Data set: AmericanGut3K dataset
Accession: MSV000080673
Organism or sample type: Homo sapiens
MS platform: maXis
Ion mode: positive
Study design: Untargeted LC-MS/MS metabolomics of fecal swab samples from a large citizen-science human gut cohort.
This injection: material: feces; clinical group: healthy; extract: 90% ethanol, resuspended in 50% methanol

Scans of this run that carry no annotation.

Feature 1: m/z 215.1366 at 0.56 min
HIGH (>40%): [215.139]
LOW (<10%): [147.950,196.136,84.064,136.076,197.081,204.049,198.077,191.041,197.044,128.065,157.049,169.132,169.931,110.057,151.936,122.056]

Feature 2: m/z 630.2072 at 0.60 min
HIGH (>40%): [630.210]
MID (10-40%): [514.205,431.160,515.204,612.041,391.108]
LOW (<10%): [256.077,575.630,413.163,352.824,533.712,287.163,513.619,568.218,218.035,288.907,355.044,122.036,498.133,583.772,182.042,414.782,435.458,460.008,542.197,140.069,226.069,363.127,505.880,277.054,434.840,583.637,622.038,270.879,530.151,627.706]

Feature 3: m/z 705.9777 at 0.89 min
HIGH (>40%): [644.007]
MID (10-40%): [705.976,602.019,645.016,622.026]
LOW (<10%): [423.182,393.284,455.988,669.053,196.071,284.892,526.039,602.947,184.974,496.734,563.075,637.953,89.108,613.890,382.079,647.408,685.980,357.910,377.973,672.753,520.003,553.195,644.488,254.930,416.960,457.981,365.234,488.750]

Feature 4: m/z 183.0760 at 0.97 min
HIGH (>40%): [159.970,113.964]
MID (10-40%): [141.955,97.968,149.987,139.098,115.980,131.972]
LOW (<10%): [130.980,177.979,146.089,100.929,139.072,142.954,164.102,122.061,160.128,112.971,136.949]

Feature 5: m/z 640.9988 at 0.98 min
HIGH (>40%): [602.023]
MID (10-40%): [393.964,226.974,256.970,504.558,364.049,575.814,623.844,433.094,608.094,542.016,268.917,479.068,302.994,622.034,353.960,467.835,546.317]

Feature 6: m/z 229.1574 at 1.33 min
HIGH (>40%): [163.937,166.025,184.952,114.974,129.971]
MID (10-40%): [186.955,142.990,201.023]

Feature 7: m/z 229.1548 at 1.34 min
HIGH (>40%): [186.958,163.940,229.156,128.953]
MID (10-40%): [187.053,135.947,133.066,225.035,168.136,225.911,119.086,181.978,143.042,204.956,227.178,167.074,204.974]

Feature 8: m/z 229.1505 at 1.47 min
HIGH (>40%): [229.154]
MID (10-40%): [205.031,114.972,213.100,135.944,136.954]

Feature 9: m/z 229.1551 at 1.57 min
HIGH (>40%): [229.156,183.149]
MID (10-40%): [153.952,145.934,145.063,146.958,128.951]

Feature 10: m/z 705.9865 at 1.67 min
HIGH (>40%): [644.011]
MID (10-40%): [705.990,602.024,645.022,86.093,641.020,350.161]
LOW (<10%): [506.651,491.866,642.829,586.142,650.235,703.286,158.091,601.957,657.968,614.467,643.899,154.941,646.001,315.115,477.208,564.274,453.215,661.153,348.014,455.923,648.863,394.977,495.879]

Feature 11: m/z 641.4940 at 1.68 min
HIGH (>40%): [602.015,641.492,510.565,582.026,454.006,263.948,513.542,478.827,460.946,278.008,428.781,449.061,248.975,332.933,291.944,371.969,395.965,495.797,427.774,364.839,639.973]

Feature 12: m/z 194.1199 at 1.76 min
HIGH (>40%): [194.119]
MID (10-40%): [135.043]
LOW (<10%): [171.958,84.082]

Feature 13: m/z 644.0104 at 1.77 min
HIGH (>40%): [644.013]
MID (10-40%): [602.026]
LOW (<10%): [640.997,544.437,310.036,389.841,256.971,441.001,472.963,334.058,339.223,446.992,309.950,354.023,531.995,330.930,369.113,408.964,483.089,522.528,580.904,520.004,619.142,374.824,548.057,583.118,642.005,424.991,436.702,492.991,354.932,234.910,398.102,460.974,630.175,640.949]

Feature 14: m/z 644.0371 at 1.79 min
HIGH (>40%): [641.001,602.026,212.917]
MID (10-40%): [471.567,562.997,320.775,490.764,371.114,642.123,360.082,463.038,615.993,240.137,302.207,420.852,641.516,640.030,206.956,370.146,578.373,612.069,353.935,432.012,603.028,222.939,211.931,549.106]

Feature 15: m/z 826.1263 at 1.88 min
HIGH (>40%): [622.030]
MID (10-40%): [205.097,623.034,188.071]
LOW (<10%): [727.085,602.023,506.170,241.948,438.035,189.078,228.086,309.958,243.943,465.504,406.139,207.099,289.942,146.059,376.380,683.997,373.969,518.942,729.937,267.159,540.007,668.140,714.919,717.029,822.403,383.029,428.004,578.586,644.028,650.941,766.975,138.053]

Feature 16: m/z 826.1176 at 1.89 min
HIGH (>40%): [622.021,205.096]
MID (10-40%): [623.031,188.070]
LOW (<10%): [476.000,546.505,206.102,437.484,130.062,188.043,624.059,572.696,280.124,578.550,203.968,299.120,320.123,321.060,540.013,782.096,279.043,393.973,499.702,391.070,402.064,558.001,589.346,719.489,751.304,556.098,719.053,290.912,422.671,544.114,247.939,257.043]

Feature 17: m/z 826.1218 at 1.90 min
HIGH (>40%): [622.031]
MID (10-40%): [188.071,205.097]
LOW (<10%): [623.034,206.099,189.073,329.952,540.010,146.054,247.928,205.023,227.931,597.841,186.117,224.005,337.008,281.111,208.096,537.006,648.434,477.985,243.121,385.150,619.451,391.197,417.160,674.810,227.991,290.934,456.084,670.218,690.996,144.074,498.652,624.021,797.932]

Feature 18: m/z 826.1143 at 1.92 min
HIGH (>40%): [622.028]
MID (10-40%): [205.096,623.032,188.071]
LOW (<10%): [146.058,247.934,289.950,624.026,477.977,331.966,524.074,492.182,456.003,540.006,805.001,144.080,511.194,558.031,622.985,309.953,424.938,498.975,269.150,287.842,707.693,177.077,159.091,393.971,416.971,481.575]

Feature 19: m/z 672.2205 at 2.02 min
HIGH (>40%): [672.226,556.206]
MID (10-40%): [473.163,557.228,474.180,398.155,439.164,248.074,641.011]
LOW (<10%): [272.121,558.217,341.120,228.086,285.151,265.047,516.194,251.070,489.135,499.042,506.538,473.555,369.125,496.556,174.944,312.015,575.056,582.226,367.113,383.143,610.139,206.099,350.150,419.473,555.026,256.089,385.096]

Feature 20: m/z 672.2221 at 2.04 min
HIGH (>40%): [672.219,556.209]
MID (10-40%): [557.207,473.171,126.008,397.156,558.215,474.182,611.250]
LOW (<10%): [669.225,501.176,584.240,595.014,599.030,593.051,166.053,383.157,624.114,632.229,218.135,361.088,485.095,126.054,550.199,670.235,182.046,297.112,291.073,581.662,141.026,222.074,654.194,238.054,154.044,263.018,453.110]

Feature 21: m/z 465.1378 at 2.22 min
HIGH (>40%): [465.137]
MID (10-40%): [463.242,130.089,310.739,260.090,283.112]
LOW (<10%): [463.189,264.032,292.004,352.996,406.947,221.005,267.015,269.054,462.221,202.116,206.076,257.064,148.110,463.103,205.130,320.162,217.166,372.844,231.115,239.084,290.051,398.964,131.076,450.871]

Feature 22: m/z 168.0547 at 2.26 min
HIGH (>40%): [168.055]
MID (10-40%): [84.958,139.053,148.058,126.045,144.000]
LOW (<10%): [146.039,102.971,109.096,152.051,113.963,125.986,149.058,125.960,141.081,81.069,127.006]

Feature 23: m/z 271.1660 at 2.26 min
HIGH (>40%): [271.164]
LOW (<10%): [161.066,243.058,181.063,191.103,153.102,136.063,247.037,180.094,132.082,81.071,94.068,102.973,158.079,170.078,197.110,265.063,98.091,256.195,136.927,259.099,219.041,208.099]

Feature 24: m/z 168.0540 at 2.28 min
HIGH (>40%): [168.054]
MID (10-40%): [126.044,84.958]
LOW (<10%): [146.038,145.019,117.039,113.032,139.054,91.023,102.968,148.058,143.995,148.932,149.025,150.016,163.029,126.968,161.815]

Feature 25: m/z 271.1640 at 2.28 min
HIGH (>40%): [271.164]
MID (10-40%): [144.098]
LOW (<10%): [224.797,252.111,269.145,247.053,235.087,126.094,154.084,243.059,158.092,173.096,194.136,210.074,253.984,244.056,269.220,269.280,141.068,152.103,253.120,255.123,136.076,193.112,257.161,116.088]

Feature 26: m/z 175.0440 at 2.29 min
HIGH (>40%): [175.043]
MID (10-40%): [155.046,146.040]
LOW (<10%): [164.050,122.044,133.015,91.024,150.992,142.040,120.025,148.120,173.070,125.948]

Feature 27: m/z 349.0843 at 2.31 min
HIGH (>40%): [349.086]
MID (10-40%): [291.074]
LOW (<10%): [305.097,239.082,169.033,251.083,347.164,100.993,159.027,171.151,203.047,177.038,347.086,124.988,165.075,235.105,152.919,236.093,306.030,202.096,252.928,280.048,138.985,302.109,145.014,231.142,245.100,179.049,189.126,221.075,225.153,321.156,338.940,249.990,305.199,347.200]

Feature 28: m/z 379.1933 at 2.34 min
HIGH (>40%): [379.194]
MID (10-40%): [133.975,279.131,370.022,377.183,279.177,116.069,197.130,305.091,207.111]
LOW (<10%): [249.090,164.078,274.054,274.109,361.153,169.076,264.925,183.101,360.752,225.111,338.048,264.085,266.958,128.084,343.028,357.086,342.091,377.125,159.120,199.110,276.191,293.075,301.194,363.092]

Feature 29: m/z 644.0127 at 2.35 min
HIGH (>40%): [644.012]
MID (10-40%): [641.000,322.061,641.500,269.943,640.955,369.898]
LOW (<10%): [348.007,518.051,489.773,515.075,523.007,541.011,155.084,265.952,492.182,642.177,533.155,258.143,117.066,427.924,311.118,364.984,577.977,334.929,383.159,405.140,542.007,218.125,433.080,288.010,305.051,360.165,453.086,563.295,320.944]

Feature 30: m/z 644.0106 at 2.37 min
HIGH (>40%): [644.012]
MID (10-40%): [641.003,641.273,491.806,394.114,299.144,521.073,602.027,542.652,562.737]
LOW (<10%): [187.132,194.056,270.089,441.115,629.883,528.211,497.986,479.142,518.093,405.113,441.162,532.248,409.011,477.095,628.208,277.003,383.098,589.550,599.190,610.088,275.093,353.382,303.081,439.174,540.024,564.844]

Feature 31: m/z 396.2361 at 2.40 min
HIGH (>40%): [378.225,396.239]
MID (10-40%): [203.110,379.222,161.098,175.110,361.205,394.223,239.135,114.970]
LOW (<10%): [251.112,305.183,379.793,374.670,145.082,213.124,377.065,187.143,212.031,307.056,319.191,376.212,212.943,130.074,204.109,100.078,237.115,251.136,315.186,352.678,124.103,157.102,373.160,376.141,220.145,232.090]

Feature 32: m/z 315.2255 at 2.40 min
HIGH (>40%): [158.119]
MID (10-40%): [313.208]
LOW (<10%): [199.149,180.105,177.041,193.024,244.034,149.058,155.085,207.972,189.057,89.059,253.118,259.025,280.056,216.033,222.048,229.040,261.283,293.172,232.091,121.065,296.222,116.068,170.043,215.997,110.069,157.090,183.113,223.101,115.087,156.078,303.078,140.078,159.114,200.114]

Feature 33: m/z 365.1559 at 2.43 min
HIGH (>40%): [365.158,363.160]
LOW (<10%): [305.155,207.058,346.167,333.162,333.330,180.100,233.127,146.073,211.091,204.056,251.077,110.071,182.086,145.076,233.076,281.092,134.058,236.137,253.117,293.135,187.107,220.031,240.088,313.051,207.098,262.120,275.119,348.177,363.115,101.060,261.148,264.137,306.156,243.000]

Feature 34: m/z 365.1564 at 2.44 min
HIGH (>40%): [363.162]
MID (10-40%): [365.158]
LOW (<10%): [305.157,306.162]

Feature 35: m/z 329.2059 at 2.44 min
HIGH (>40%): [133.085,327.201,89.059]
MID (10-40%): [177.112]
LOW (<10%): [90.063,221.137,329.208,134.090,178.112,283.173,284.174,195.131,239.150,222.138,132.072,131.071,265.163]

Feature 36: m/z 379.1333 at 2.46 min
HIGH (>40%): [377.142]
MID (10-40%): [379.132,319.133]
LOW (<10%): [207.056,320.141,277.093,321.136,377.075,331.133]

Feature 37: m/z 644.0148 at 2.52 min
HIGH (>40%): [644.012,641.003]
MID (10-40%): [480.235,410.907,186.963,329.008,385.035,526.376,582.016,228.903,604.929,311.937,499.940]
LOW (<10%): [476.031,628.045,335.049,416.089,375.424,636.183,316.054,386.096,408.053,480.460,554.968,581.869,641.386,343.101,373.955,597.109,602.014,367.985,507.135,603.022,353.163,550.113,561.992]

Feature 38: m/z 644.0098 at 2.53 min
HIGH (>40%): [644.011]
MID (10-40%): [602.035,345.075,490.008,563.067]
LOW (<10%): [641.009,266.982,534.121,254.990,594.221,266.010,440.208,525.666,569.123,586.413,359.124,610.365,467.085,620.977,608.237,294.166,410.084,125.992,213.046,342.112,575.927,464.950,505.827,192.964,382.150,477.989,613.732,216.102,373.976,543.345,210.915]

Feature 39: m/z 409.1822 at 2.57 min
HIGH (>40%): [409.185]
MID (10-40%): [407.226,407.187]
LOW (<10%): [319.689,199.028,277.083,204.063,313.139,179.155,407.115,390.166,146.060,239.099,323.113,269.105,159.092,244.863,315.048,364.151,152.966,236.074,121.103,231.756,95.086,269.036,289.112,368.081,378.096,211.014,238.043,252.134,261.142,314.112,345.147,368.881,391.192]

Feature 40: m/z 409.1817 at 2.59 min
HIGH (>40%): [407.188]
MID (10-40%): [409.186,349.182]
LOW (<10%): [350.188]
